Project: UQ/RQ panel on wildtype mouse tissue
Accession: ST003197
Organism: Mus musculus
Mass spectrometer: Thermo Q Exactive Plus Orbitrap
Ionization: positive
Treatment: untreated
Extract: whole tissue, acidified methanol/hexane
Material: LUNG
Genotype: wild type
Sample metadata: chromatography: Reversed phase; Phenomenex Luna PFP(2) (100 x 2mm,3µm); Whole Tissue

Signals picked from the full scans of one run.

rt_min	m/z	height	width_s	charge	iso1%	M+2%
6.50	611.593	7.0e4	77	-	-	-
6.51	880.613	7.4e4	16	-	-	-
6.54	881.683	1.3e5	6	1	79	-
6.54	669.619	9.2e4	39	-	-	-
6.55	855.677	9.3e4	6	-	-	-
6.55	865.716	7.6e4	4	1	82	-
6.65	666.641	9.4e4	31	1	45	-
6.66	696.652	1.8e5	26	1	48	14
6.66	638.609	1.4e5	30	-	-	-
6.68	621.435	7.0e4	4	-	-	-
6.73	905.769	3.3e5	6	1	64	-
6.74	900.811	2.1e5	7	1	66	-
6.76	921.736	6.7e5	8	1	64	-
6.76	923.759	2.1e5	9	1	38	-
6.76	601.526	9.6e4	7	-	-	-
6.77	895.719	1.1e6	8	1	63	30
6.77	907.644	1.0e5	5	-	-	-
6.78	879.758	4.7e5	8	1	64	18
6.78	874.790	3.5e5	7	1	60	22
6.82	848.774	1.7e5	9	1	59	19
6.83	869.704	6.3e5	10	1	60	28
6.83	843.696	1.5e5	9	-	-	-
6.83	907.662	1.5e5	7	-	-	-
6.83	881.631	8.2e4	6	-	-	-
6.83	621.429	7.7e4	7	-	-	-
6.84	853.732	2.9e5	10	1	62	16
6.84	832.242	1.7e5	9	1	81	64
6.87	844.698	9.4e4	9	-	-	-
6.87	827.725	8.8e4	8	1	57	-
6.96	879.594	8.9e4	141	-	-	-
6.97	621.440	7.1e4	9	-	-	-
7.09	613.614	2.0e5	295	-	-	-
7.09	907.670	1.8e5	22	-	-	-
7.09	881.657	8.7e4	17	1	78	-
7.09	857.666	7.8e4	33	1	79	-
7.09	925.695	7.1e4	19	1	66	-
7.27	905.653	7.0e4	66	-	-	-
7.29	933.673	8.8e4	3	-	-	-
7.29	678.479	7.3e4	312	-	-	-
7.31	907.775	1.8e5	9	-	-	-
